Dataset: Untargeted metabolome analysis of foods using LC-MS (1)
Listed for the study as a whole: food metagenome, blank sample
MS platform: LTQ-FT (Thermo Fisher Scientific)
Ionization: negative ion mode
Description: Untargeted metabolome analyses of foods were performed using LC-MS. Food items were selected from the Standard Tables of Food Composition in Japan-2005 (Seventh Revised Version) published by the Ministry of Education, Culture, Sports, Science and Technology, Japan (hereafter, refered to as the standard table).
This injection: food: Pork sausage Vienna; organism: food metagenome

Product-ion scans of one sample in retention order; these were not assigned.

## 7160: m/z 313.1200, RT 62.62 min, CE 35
strong (>30%): 285.2128 269.2115
medium (5-30%): 295.1704 298.0991 241.2790 267.0787
weak (<5%): 227.1736 213.0552 251.2706 184.0460 277.0806

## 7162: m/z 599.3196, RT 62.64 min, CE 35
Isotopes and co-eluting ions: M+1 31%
strong (>30%): 283.3561 315.0991 419.4089 241.1203
medium (5-30%): 555.3069 222.9649
weak (<5%): 511.4364 553.5001 562.7996 581.7192 552.6340

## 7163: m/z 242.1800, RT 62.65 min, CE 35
strong (>30%): 225.1340 181.1462
medium (5-30%): 224.1677

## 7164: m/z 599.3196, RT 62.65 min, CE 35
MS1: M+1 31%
strong (>30%): 283.2966 315.1329 241.0743 419.2819
medium (5-30%): 420.2700
weak (<5%): 316.2160 332.9644 554.0234 437.2398 223.0687 564.2255 512.4221 581.4516 556.3651

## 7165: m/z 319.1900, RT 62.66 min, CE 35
strong (>30%): 301.2540
medium (5-30%): 257.2384 241.2145 283.2745
weak (<5%): 285.1744 272.8990

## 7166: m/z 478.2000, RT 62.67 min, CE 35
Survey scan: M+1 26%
strong (>30%): 434.2891
medium (5-30%): 287.1863 460.3297 442.2384 390.3542 440.3166 255.1907 331.2195 267.1109
weak (<5%): 464.1711 341.3136 393.2083 391.2434 404.8314 218.0181 420.1239 382.2897

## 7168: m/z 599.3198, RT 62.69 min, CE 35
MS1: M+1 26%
strong (>30%): 283.2870 419.4357 241.1059 315.1251
medium (5-30%): 555.4279 223.0870
weak (<5%): 511.4179

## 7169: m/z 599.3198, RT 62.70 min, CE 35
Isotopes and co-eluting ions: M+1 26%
strong (>30%): 283.3030 419.3934 315.1266 241.0118
medium (5-30%): 284.2959 420.4519
weak (<5%): 223.0555 556.4008 555.2693 316.3495

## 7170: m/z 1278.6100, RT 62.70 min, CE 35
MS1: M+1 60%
strong (>30%): 1166.6870 1260.3743 759.2029 1080.5273 730.4581 1140.8296 987.3665 1234.6274 1242.5511 807.7147
medium (5-30%): 1240.1289 1210.0813 622.6346 1057.2684 1152.7014 530.4985 1219.5490 662.6224 825.3212 363.9991 945.5029 1200.8915

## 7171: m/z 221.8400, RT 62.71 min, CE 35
strong (>30%): 203.8857
medium (5-30%): 185.8935 94.9487 151.9899
weak (<5%): 178.1364 160.8268 204.8689 159.1521 137.0427 188.9935 112.0672 185.0888 130.9947 181.0800

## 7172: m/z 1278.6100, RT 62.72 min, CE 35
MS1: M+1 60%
strong (>30%): 987.7314 717.3368 825.2950 1241.1173 1261.3246 622.6871 1081.5171
medium (5-30%): 1218.6246 1234.2251 623.6059 988.6235 1260.5189 1080.8157 759.7324 1014.7539 1248.6575 649.2610 870.3730 557.6378 1201.7305 364.3935 1252.0132

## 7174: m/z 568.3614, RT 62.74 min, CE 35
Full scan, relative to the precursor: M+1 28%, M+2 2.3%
strong (>30%): 508.3787

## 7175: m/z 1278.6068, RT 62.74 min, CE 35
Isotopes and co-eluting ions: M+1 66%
strong (>30%): 987.6147 622.5222 717.6492 1234.4025 1192.2100
medium (5-30%): 1200.8936 1242.2133 759.5536 1194.0938 1260.1101 807.5290 1080.5205 1110.7424 1247.5320 869.3840 364.2721

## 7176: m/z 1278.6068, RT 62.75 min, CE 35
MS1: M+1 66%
strong (>30%): 987.5326 1260.4711 988.4810 556.3156 622.5085 870.3939 1218.6353 1217.5437 364.0792 760.7960
medium (5-30%): 596.2208 1242.7990 1261.4907 623.4703 718.4395 808.5164 1263.1293 1080.4362 913.4286 1014.7676

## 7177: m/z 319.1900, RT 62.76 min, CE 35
strong (>30%): 301.2261
medium (5-30%): 257.2712 283.2384 241.2286 285.2019
weak (<5%): 207.2213

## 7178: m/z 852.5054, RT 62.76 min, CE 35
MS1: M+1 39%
strong (>30%): 793.4839
weak (<5%): 739.8819 701.2387 649.5899 833.4857 669.4557 794.1184 566.8807 781.4797 836.9940

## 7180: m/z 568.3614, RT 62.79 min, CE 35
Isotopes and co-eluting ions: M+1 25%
strong (>30%): 508.3895

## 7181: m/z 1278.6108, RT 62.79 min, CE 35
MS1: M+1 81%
strong (>30%): 759.2877 987.2338 1263.6581
medium (5-30%): 1096.5031 1080.6884 1265.4491 1260.5959 717.1905 1051.5105 807.5106 364.3340 622.8346 442.2140 1203.7765

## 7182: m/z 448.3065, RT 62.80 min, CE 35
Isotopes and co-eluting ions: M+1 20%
strong (>30%): 412.0750 404.2552
medium (5-30%): 430.1207 405.1304 412.9629 434.2714 374.8509 421.2257 420.2342 431.1022 433.1162 307.0145 397.1800 371.8620 376.9673 361.2564 428.1796 151.1140
weak (<5%): 402.0036 368.3705 255.9236 193.1138 375.8932 419.2707 358.9158 158.1423 224.1029 390.0578

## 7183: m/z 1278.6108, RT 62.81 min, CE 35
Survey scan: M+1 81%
strong (>30%): 622.3850 987.3765 1058.7902 623.2593
medium (5-30%): 807.8038 786.2142 988.3159 1236.1628 718.3378 1219.4568 1235.4600 759.4073
weak (<5%): 364.1694

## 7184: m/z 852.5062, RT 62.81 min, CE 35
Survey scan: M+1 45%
strong (>30%): 793.4144
medium (5-30%): 669.5467 781.5143 817.2686 806.1050 701.6229
weak (<5%): 645.2587 753.9667 794.1018

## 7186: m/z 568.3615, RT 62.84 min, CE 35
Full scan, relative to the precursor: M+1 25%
strong (>30%): 508.4033

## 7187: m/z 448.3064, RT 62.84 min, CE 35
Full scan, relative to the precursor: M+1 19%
strong (>30%): 404.3473 412.0847 413.1821
medium (5-30%): 430.3049 320.1338 401.9728 411.0339 407.1763 431.0826 402.9681 433.3870 264.1367 376.2505 434.2460 416.2481 405.4351
weak (<5%): 391.1207 333.1046 384.3413 259.2455 390.3825 359.2483 363.2079 323.1771 409.7335 184.0103 341.1197 415.2706

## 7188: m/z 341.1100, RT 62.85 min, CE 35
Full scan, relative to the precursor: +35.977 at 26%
strong (>30%): 323.1655 297.0681 178.9208
medium (5-30%): 325.2802 143.0361 112.9380 326.1172 305.0488 279.2977 281.2473 235.0811 160.9758 272.3231 313.8438 251.2030 326.9279 266.8752 295.0600 109.0493 185.9372
weak (<5%): 179.9937 313.1993 303.3435 253.0638 311.3516 119.0447 129.0250 100.9047

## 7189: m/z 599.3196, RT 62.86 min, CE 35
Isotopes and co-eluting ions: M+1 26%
strong (>30%): 284.2907 283.3028 420.4791 315.1345 241.0781
medium (5-30%): 316.1799 419.8227 242.0625 557.2845 421.4432 555.3517 317.1400 565.0500
weak (<5%): 334.6823 556.1569 583.1878 558.0294 243.1467 583.8701 566.2261 223.1048 543.0280 573.9228

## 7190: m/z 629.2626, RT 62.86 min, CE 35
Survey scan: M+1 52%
strong (>30%): 585.2980 541.4061
medium (5-30%): 553.4046 597.2466 611.2073 509.3622 535.3018
weak (<5%): 301.2953 593.4290 583.0264 579.2282 542.2006 523.1621 572.9417

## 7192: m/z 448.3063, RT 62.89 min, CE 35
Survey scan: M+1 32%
strong (>30%): 404.4141 386.3265 412.1638 429.8528
medium (5-30%): 405.3855 430.9256 434.1137 376.3474 413.2600 432.7578 397.2605 294.1581 410.0858 402.0417 235.9974 378.9944 251.1188 415.0844 181.0145 252.1119 307.1612
weak (<5%): 419.4398 374.7691 401.1361 393.2176 388.9745 292.9680 420.1017

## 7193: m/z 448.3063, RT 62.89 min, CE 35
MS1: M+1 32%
strong (>30%): 386.4287 405.4463 414.1002 404.4148 387.3817
medium (5-30%): 413.0623 406.3589 431.2263 411.8591 407.3586 419.2599 403.0842 430.5071 434.3018 432.2925 365.2260 311.2630 380.1471 350.9245 208.2424
weak (<5%): 251.2054 392.2240 388.4246 357.4229 345.1855 435.4829 222.0677 368.3037

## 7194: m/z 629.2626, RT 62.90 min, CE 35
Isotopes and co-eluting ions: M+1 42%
strong (>30%): 585.3662
medium (5-30%): 553.3641 541.3514 597.2665 509.3897 611.0463
weak (<5%): 543.2943 488.3930 466.1860 542.3231 582.8715 535.3610 467.5458 544.3745

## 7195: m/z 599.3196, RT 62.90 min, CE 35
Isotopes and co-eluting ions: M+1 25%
strong (>30%): 284.2960 420.4017 315.0951
medium (5-30%): 241.0015 419.3635 316.0640 421.3189 505.5244 242.0628 584.2211 223.0105
weak (<5%): 532.9506 564.2527 557.7168 339.1830 316.6964 435.3807 488.2303 583.2101 554.8409 564.9460 562.9990 438.0383 422.0406 586.2628 581.3806 555.4671 225.2126

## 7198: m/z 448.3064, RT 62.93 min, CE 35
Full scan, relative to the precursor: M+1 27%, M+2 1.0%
strong (>30%): 404.4130 405.2971 386.4445 406.2545 387.4571 414.2583 413.2812
medium (5-30%): 403.3752 434.3012 391.2956 435.1847 388.4537 390.1770 431.3950 256.1768
weak (<5%): 368.6869 326.9826 362.0193 412.2928 421.4655 236.0028 377.1596 348.0098 227.0762 290.8259 286.7965 429.3636 430.4602

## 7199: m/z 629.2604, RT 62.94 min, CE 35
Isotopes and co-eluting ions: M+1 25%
strong (>30%): 585.2875
medium (5-30%): 553.2205 541.3279 611.2107 509.3798
weak (<5%): 597.3599 542.3932 466.2030 567.3735 479.2299 285.1640 593.6807

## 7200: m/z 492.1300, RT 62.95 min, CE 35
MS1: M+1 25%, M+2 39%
strong (>30%): 456.2383 454.3042
medium (5-30%): 455.3302 474.2704
weak (<5%): 448.3103 445.3824 429.3316 457.2899 295.2737 477.3256 473.3896 361.3565 476.2198 453.6949

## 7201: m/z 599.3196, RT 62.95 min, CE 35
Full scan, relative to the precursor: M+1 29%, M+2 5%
strong (>30%): 284.3554 241.0390 420.3389 283.2769 315.1674
medium (5-30%): 316.1998 317.2391 555.0810 242.0518 541.2684 517.1563 586.1790 421.1013 583.2205 557.2026 565.4340 560.2827
weak (<5%): 552.4401 569.3232 385.2522 503.3068 239.2717 489.3087 555.8486 495.5522 327.1605 435.3459 302.9385

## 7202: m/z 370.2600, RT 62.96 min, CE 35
strong (>30%): 352.1978 356.1474 334.0219
medium (5-30%): 355.1531 280.2983 353.1355 351.2911 310.1927 331.9210 141.9592 327.2339 326.1994 189.9323 299.9450 160.9353 287.1850 201.9999 324.7433 156.0965 335.1290 240.1389 339.0588 314.1443
weak (<5%): 282.2808 284.9611 128.9807 174.0844 213.9982

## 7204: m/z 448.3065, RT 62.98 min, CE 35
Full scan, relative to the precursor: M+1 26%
strong (>30%): 404.4128 386.3823 406.2777 405.2745
medium (5-30%): 434.3313 413.0450 430.8863 403.0971 435.3522 414.3155 412.0872 256.3112 391.3800 423.2734 411.0404
weak (<5%): 317.1705 393.0163 273.9026 392.2544 385.4373 379.2174 307.9172

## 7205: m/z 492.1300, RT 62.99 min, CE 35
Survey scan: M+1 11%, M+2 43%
strong (>30%): 456.2231 454.1881
medium (5-30%): 455.2007 448.2471 445.4546
weak (<5%): 446.2392 476.9391 457.1870 468.0616 474.3142

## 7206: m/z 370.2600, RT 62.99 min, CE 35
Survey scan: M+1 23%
strong (>30%): 333.9878 326.1792 352.3549 355.3710 353.2732 323.9077 356.2882 339.2921
medium (5-30%): 156.1792 310.2711 335.0884 182.0447 327.1529 297.3239 258.1610 312.9580 217.9481 185.8903 299.2487 241.1371 142.1019 204.1776 314.0241 349.0409 254.9874 279.0899 201.2589 165.0255

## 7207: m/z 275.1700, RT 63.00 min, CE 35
strong (>30%): 257.1731
weak (<5%): 259.0729 231.1970

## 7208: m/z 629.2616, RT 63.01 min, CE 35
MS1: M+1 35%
strong (>30%): 585.3145 586.4354
medium (5-30%): 553.3675 554.3889 541.3307 542.5286 611.7456 598.3016 597.4660 509.4376
weak (<5%): 510.3513 613.1370 612.5008 241.7679 473.4900 614.7322

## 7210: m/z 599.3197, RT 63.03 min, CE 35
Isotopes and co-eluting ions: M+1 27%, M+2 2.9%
strong (>30%): 283.2968 419.3828
medium (5-30%): 315.1191 241.0225
weak (<5%): 555.4637 581.4095 536.5260

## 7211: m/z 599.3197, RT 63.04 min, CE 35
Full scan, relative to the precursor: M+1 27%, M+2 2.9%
strong (>30%): 283.2795 419.2894 315.1037 241.0008
medium (5-30%): 284.2631 420.3436
weak (<5%): 316.2212 223.1368

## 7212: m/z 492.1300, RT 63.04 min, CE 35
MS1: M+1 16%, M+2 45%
strong (>30%): 456.2287 454.1976
medium (5-30%): 455.3737
weak (<5%): 474.0532 476.8355 403.8048 445.3528 457.3746

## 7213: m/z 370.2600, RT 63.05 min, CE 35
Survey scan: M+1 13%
strong (>30%): 352.3179 356.2717
medium (5-30%): 353.3207 333.8657 324.2267 186.8158 143.8535 335.2000 355.0849 298.2272 343.2830 203.0109 175.9638 313.2044 241.8902 177.1075 342.1442 141.9452 300.2787 126.0473
weak (<5%): 280.2216 327.7270 161.1644 264.0615 242.8487 170.8534 271.1153 197.0499

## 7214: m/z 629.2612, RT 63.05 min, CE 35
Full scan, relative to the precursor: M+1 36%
strong (>30%): 585.3444 586.3229
medium (5-30%): 554.3757 542.3454 553.2892 541.4147 612.3145 611.4139 509.5154 535.7479 586.9262 598.3814 489.7581
weak (<5%): 447.2797 597.5106 433.3647 317.2008 356.1511 572.4031 584.1053 514.3212 513.5407 612.9898 465.4816 448.3556

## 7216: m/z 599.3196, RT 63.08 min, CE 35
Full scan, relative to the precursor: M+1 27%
strong (>30%): 283.3088 419.3693
medium (5-30%): 315.1502 241.1025

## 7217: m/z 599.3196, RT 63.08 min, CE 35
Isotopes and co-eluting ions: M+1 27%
strong (>30%): 283.3157 419.3516 315.0629 241.1107
medium (5-30%): 284.3089 420.3286
weak (<5%): 223.0488 316.1757 582.2086

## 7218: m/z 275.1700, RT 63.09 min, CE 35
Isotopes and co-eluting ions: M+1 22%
strong (>30%): 257.1812
weak (<5%): 259.2365

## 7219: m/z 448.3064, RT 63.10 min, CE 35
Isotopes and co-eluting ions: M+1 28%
strong (>30%): 406.3119
medium (5-30%): 407.2909 391.2910 414.2742 435.2641 405.3278 387.2911 432.2762 379.1724
weak (<5%): 388.7900 436.1781 352.2464 412.2291 421.8304 419.2184 223.8310

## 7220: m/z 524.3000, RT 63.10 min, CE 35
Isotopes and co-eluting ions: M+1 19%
strong (>30%): 437.3712 464.4402
medium (5-30%): 488.1751 507.2673 486.3050 448.3839 310.8420
weak (<5%): 505.9951 479.5451 394.2819 418.4960 385.4235 167.1082 481.3589 203.1931 392.0114 325.9358 449.9567 470.4382 465.2446 426.3543 285.2881

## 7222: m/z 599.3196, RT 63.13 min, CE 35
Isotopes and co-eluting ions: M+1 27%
strong (>30%): 283.2819 315.1700 419.3071
medium (5-30%): 240.9853
weak (<5%): 437.3680
